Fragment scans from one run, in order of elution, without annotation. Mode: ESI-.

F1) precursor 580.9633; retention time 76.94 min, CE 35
269.1819 58
281.0347 100
330.9525 93
381.0474 59
417.2875 45
523.3135 31
536.6005 60
543.4764 38
562.1957 74
563.2044 68

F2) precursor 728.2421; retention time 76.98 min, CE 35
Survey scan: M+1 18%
395.2844 20
457.3671 15
458.2524 18
500.9869 39
502.2652 66
504.6509 16
520.2977 32
533.2341 20
551.2654 65
552.2285 100

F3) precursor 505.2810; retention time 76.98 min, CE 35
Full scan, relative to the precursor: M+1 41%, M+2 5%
145.0116 6
277.2413 2
413.3477 57
431.2664 100
459.0931 3
461.3199 2
487.3483 2

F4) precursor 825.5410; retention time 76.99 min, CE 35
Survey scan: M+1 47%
468.0935 3
485.4939 3
651.1285 2
680.6761 2
696.6536 2
763.0175 3
766.3309 100
769.3478 2
779.8373 3
780.5620 3

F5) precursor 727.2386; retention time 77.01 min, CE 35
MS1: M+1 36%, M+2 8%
353.0644 20
501.2026 100
515.2531 22
519.2376 18
533.1735 13
537.3094 11
551.1532 99
662.8814 11
683.2137 23
709.3039 15

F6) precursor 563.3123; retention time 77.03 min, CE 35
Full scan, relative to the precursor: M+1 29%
269.0544 65
270.1049 3
431.1960 10
443.1671 3
501.8973 2
503.2953 100

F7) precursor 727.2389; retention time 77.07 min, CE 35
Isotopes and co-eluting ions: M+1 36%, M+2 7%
309.1516 12
341.2388 23
353.1080 18
371.1447 14
395.2526 11
501.1923 100
519.2167 25
533.2475 21
551.2145 99
683.2549 18

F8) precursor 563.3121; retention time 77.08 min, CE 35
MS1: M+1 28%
269.0834 93
270.1682 6
311.0963 5
413.3842 2
431.1254 19
443.1376 4
503.2117 100

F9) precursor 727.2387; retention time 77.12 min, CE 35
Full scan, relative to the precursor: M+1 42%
353.1234 16
409.0695 10
489.2585 9
501.1535 100
515.2306 14
519.3572 13
537.2971 11
551.3036 68
683.2200 24
708.8561 12

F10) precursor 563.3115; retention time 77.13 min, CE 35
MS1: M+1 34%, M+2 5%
269.0540 100
270.1437 4
311.0688 4
431.1720 19
443.1718 4
503.2770 72
545.3078 3

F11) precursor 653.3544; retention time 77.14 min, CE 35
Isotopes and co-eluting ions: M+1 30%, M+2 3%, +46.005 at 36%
223.0602 3
399.0462 4
399.6578 7
417.3985 9
508.2935 3
509.2293 6
607.7420 3
609.2156 12
615.4744 5
635.3021 100

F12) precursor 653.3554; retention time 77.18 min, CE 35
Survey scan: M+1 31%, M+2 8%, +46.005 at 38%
211.2500 5
299.3240 3
325.3842 5
399.0837 5
417.3752 14
509.0356 5
606.3785 4
607.4693 5
609.3024 10
635.2986 100

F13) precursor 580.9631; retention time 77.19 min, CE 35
280.9904 54
318.9757 48
331.0484 37
381.0381 100
431.0941 34
505.3348 34
506.1295 48
535.4560 28
537.3927 36
563.2955 59

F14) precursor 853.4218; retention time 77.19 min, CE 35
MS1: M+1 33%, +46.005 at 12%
518.3669 23
563.3208 22
735.3464 44
773.5178 40
775.4523 38
791.3315 33
806.8286 69
809.0961 36
821.3597 24
835.2958 100

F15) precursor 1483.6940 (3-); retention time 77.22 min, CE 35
1308.9247 11
1323.7805 9
1447.8896 21
1452.6718 10
1453.8522 100
1458.4103 28
1462.4420 37
1468.3358 8
1964.3534 13
1986.1775 7

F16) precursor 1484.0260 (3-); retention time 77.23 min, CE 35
1309.4753 12
1444.2118 6
1447.5880 6
1448.2990 8
1452.6515 7
1454.0337 100
1458.6461 25
1462.6823 31
1964.1721 6
1964.9744 8

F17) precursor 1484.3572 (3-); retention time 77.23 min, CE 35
1309.7260 8
1444.2661 12
1448.4227 14
1454.2422 100
1458.7480 20
1459.3906 9
1463.0029 27
1468.7887 9
1964.4109 7
1986.8055 13

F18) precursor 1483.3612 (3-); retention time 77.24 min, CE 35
1308.6340 12
1323.5364 7
1364.7354 8
1447.2443 9
1452.9941 13
1453.5992 100
1458.0975 18
1462.2717 27
1963.4874 7
1985.5881 10

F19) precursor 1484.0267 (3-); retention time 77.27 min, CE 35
1309.6074 7
1323.8760 7
1443.8066 8
1447.9025 14
1453.1152 9
1454.0178 100
1458.3374 15
1459.0341 12
1462.6385 29
1468.5688 7

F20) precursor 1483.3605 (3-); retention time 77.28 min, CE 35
1308.6455 11
1323.6140 7
1443.3954 15
1447.6755 12
1452.1510 10
1453.4899 100
1458.1534 20
1461.8795 17
1462.5068 10
1985.3893 7

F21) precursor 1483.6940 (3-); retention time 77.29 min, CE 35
1308.9985 16
1323.5479 8
1443.6973 11
1447.3143 6
1447.9596 12
1453.6577 100
1458.3909 25
1462.3419 29
1963.9490 11
1986.0309 10

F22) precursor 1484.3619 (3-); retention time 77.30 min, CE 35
1309.6455 15
1444.3407 13
1448.3663 13
1453.5502 7
1454.3292 100
1458.9568 27
1462.9796 28
1468.8813 9
1964.9915 9
1986.6322 10

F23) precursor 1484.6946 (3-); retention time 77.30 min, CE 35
1309.7148 12
1324.5710 8
1444.5942 13
1448.7786 15
1454.5603 100
1459.1575 26
1463.1388 33
1469.0302 6
1964.9777 10
1987.4231 9

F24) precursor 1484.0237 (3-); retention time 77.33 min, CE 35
1309.2559 18
1444.0255 15
1447.9911 16
1453.4489 12
1454.1753 100
1458.6190 30
1462.7100 32
1468.4451 9
1964.5375 11
1986.8313 11

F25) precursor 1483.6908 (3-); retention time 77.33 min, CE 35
1309.0603 13
1443.9010 8
1447.7623 15
1452.5424 10
1453.6755 100
1458.3823 24
1461.8693 9
1462.5349 25
1964.0990 14
1986.1394 6

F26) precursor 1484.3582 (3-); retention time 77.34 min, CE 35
1309.6182 14
1324.5150 6
1444.3492 10
1448.2933 14
1453.4908 6
1454.2596 100
1458.9852 22
1462.8890 31
1964.9781 8
1986.3929 7

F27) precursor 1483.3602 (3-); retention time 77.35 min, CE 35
1308.8817 13
1323.5237 9
1443.5848 10
1447.7246 10
1452.6058 24
1453.4752 100
1458.0154 34
1462.2054 30
1963.8868 11
1985.7771 12

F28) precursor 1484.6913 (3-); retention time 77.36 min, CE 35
1309.8616 12
1444.5338 12
1448.6744 17
1454.5663 100
1458.8175 6
1459.4548 21
1463.2504 34
1469.2491 8
1965.4651 7
1987.4589 8

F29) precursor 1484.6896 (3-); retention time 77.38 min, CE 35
1309.8572 14
1444.6044 13
1448.7358 14
1453.3368 7
1454.5975 100
1459.2036 24
1463.1937 32
1469.0856 7
1965.3646 7
1987.3656 9

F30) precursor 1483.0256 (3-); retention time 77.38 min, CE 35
1308.7048 16
1442.5521 8
1447.2576 15
1453.1761 100
1457.3275 9
1457.9725 24
1461.5668 21
1462.3081 9
1963.0900 10
1985.4934 8

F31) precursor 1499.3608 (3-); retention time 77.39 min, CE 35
1133.4646 28
1325.1895 42
1455.4318 73
1469.1389 100
1473.8486 67
1477.3302 73
1666.7246 43
1921.9742 50
1969.6750 28
1989.7854 27

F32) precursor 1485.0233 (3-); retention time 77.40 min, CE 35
1310.3623 10
1445.0491 17
1449.0884 18
1453.5992 7
1454.9537 100
1459.7253 25
1463.6996 30
1469.6981 7
1965.8837 8
1987.6163 7

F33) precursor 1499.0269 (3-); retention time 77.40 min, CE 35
1429.7373 7
1462.9617 13
1468.9633 100
1473.3950 20
1477.1642 38
1517.7589 14
1695.3640 32

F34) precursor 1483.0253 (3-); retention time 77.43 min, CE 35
1308.6851 13
1443.2411 16
1447.2466 19
1451.8314 9
1453.1764 100
1457.8353 25
1461.1823 6
1461.8762 29
1963.3795 7
1985.5448 10

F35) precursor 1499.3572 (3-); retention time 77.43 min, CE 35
622.3832 23
1066.5723 29
1300.5908 58
1324.9285 42
1457.7657 67
1468.4088 23
1478.5953 100
1718.1248 30
1732.7609 17
1966.3490 11

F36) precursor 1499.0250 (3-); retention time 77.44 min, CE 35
741.7968 22
1373.9491 100
1469.0909 79
1987.4480 51

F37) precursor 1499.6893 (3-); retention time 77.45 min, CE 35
955.3542 21
1093.9855 11
1147.3574 39
1315.3480 28
1325.2888 12
1353.4636 26
1469.9192 100
1718.5297 16
1966.6155 33
1988.8143 70

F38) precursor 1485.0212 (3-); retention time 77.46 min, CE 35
1310.0929 11
1366.3096 5
1445.1154 9
1448.9486 12
1453.7021 6
1455.0693 100
1459.6317 26
1463.8188 25
1966.1119 8
1987.8621 13

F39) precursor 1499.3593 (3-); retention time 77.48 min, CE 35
1008.3071 33
1434.2551 48
1459.4835 45
1466.0594 51
1468.8263 63
1478.3888 50
1480.6367 41
1481.7212 39
1703.9426 36
1862.1276 100

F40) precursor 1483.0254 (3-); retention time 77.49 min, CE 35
1308.2800 10
1308.9946 10
1443.1895 13
1447.4387 10
1452.5521 13
1453.1598 100
1457.9454 28
1461.7369 42
1963.6971 11
1985.3802 13

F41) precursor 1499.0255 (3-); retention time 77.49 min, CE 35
647.3094 42
1027.5598 25
1070.5336 60
1071.5774 84
1080.4741 68
1154.2150 89
1468.9998 93
1469.7202 60
1893.3708 100
1986.6683 44

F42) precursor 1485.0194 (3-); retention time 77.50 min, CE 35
1310.2126 13
1324.7136 6
1444.9882 9
1449.0557 17
1453.6040 9
1454.9908 100
1459.6012 26
1463.6340 31
1965.5720 8
1988.0121 11

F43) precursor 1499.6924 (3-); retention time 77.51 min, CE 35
1162.7858 14
1259.5542 22
1301.6184 20
1329.3510 55
1459.5829 19
1463.3873 13
1470.1969 100
1478.9746 34
1482.8468 31
1972.4353 12

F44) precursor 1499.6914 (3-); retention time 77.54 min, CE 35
617.8298 15
1062.7208 59
1100.4592 65
1321.0170 100
1393.2449 77
1407.7458 50
1463.6620 31
1899.2111 11
1977.2634 20

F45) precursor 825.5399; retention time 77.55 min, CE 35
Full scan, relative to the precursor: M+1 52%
764.9287 11
765.5385 100
779.6588 3

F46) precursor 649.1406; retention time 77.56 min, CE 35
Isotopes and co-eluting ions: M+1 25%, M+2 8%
280.7015 2
442.0131 2
505.3035 3
514.1349 3
546.3246 3
561.5219 3
564.0480 2
589.3268 9
605.2285 100
630.7133 3

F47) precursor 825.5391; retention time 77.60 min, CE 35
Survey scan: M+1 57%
279.3380 2
761.2065 2
765.4731 100
779.1334 2

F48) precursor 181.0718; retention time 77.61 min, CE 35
71.0264 6
88.9250 31
101.0139 41
113.0231 12
118.9608 39
130.9797 13
142.9655 10
148.9871 10
160.9777 6
162.9904 100

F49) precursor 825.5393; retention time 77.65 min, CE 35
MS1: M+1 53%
279.3438 3
765.4388 100

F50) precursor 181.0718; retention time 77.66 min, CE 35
70.9455 6
89.0226 29
100.9756 41
112.9010 11
118.8994 32
130.9704 14
142.9653 11
149.0244 8
160.9642 8
163.0925 100

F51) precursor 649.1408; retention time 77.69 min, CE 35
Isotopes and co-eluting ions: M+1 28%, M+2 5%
499.3515 2
589.4281 4
603.2150 3
605.1778 100
628.9675 3
631.8759 3

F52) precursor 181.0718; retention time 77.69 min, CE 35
88.9806 26
100.9236 43
113.0507 10
114.9244 5
118.9397 35
130.9594 17
143.0938 13
148.9313 11
160.9382 7
162.9860 100

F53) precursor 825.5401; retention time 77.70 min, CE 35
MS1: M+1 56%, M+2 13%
608.9947 2
743.1556 2
765.5336 10
766.4020 100
767.0272 3
780.3083 6
808.4405 3

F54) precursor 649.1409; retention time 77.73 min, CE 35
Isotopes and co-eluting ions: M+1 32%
351.3297 3
503.3796 3
585.4147 5
589.2457 7
602.5649 5
603.4703 4
605.2507 100
606.5869 3
616.9304 4
630.3250 7

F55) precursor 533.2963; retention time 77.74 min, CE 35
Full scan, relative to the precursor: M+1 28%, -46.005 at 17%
253.1109 9
459.3084 3
487.0710 100
489.6689 2
496.2496 4
497.1743 3
498.1669 3
514.7980 5
515.4954 5
516.2278 3

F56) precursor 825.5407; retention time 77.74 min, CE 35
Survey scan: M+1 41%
448.2228 2
594.0351 2
765.7241 14
766.4987 100
782.2034 4
790.4227 3

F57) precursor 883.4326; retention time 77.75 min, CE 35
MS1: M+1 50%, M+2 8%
293.1175 29
489.2100 46
606.3732 22
651.3325 100
777.5095 24
795.5374 28
821.4949 40
823.2225 41
839.7625 21
865.5095 24

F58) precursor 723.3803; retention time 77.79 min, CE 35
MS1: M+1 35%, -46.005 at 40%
255.2878 2
391.2233 2
397.1868 13
415.2504 5
485.6590 3
619.1938 3
643.2390 3
677.2639 100
679.1014 13
705.0696 6

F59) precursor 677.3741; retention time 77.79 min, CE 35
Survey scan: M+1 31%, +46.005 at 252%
235.0783 7
279.1590 4
287.2668 4
305.0521 9
323.1126 3
397.2554 100
415.2457 38
633.2465 3
659.0223 4
659.6396 4

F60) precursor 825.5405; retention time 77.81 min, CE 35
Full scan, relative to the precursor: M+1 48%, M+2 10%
765.6312 14
766.4344 100
798.1376 2

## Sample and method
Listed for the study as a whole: Petroselinum crispum, blank sample
MS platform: LTQ-FT (Thermo Fisher Scientific)
This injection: organism: Petroselinum crispum; cultivar: Paramount; tissue: shoot; treatment: greenhouse grown, 15N labeled
Title: LC-MS analysis of parsley
Repository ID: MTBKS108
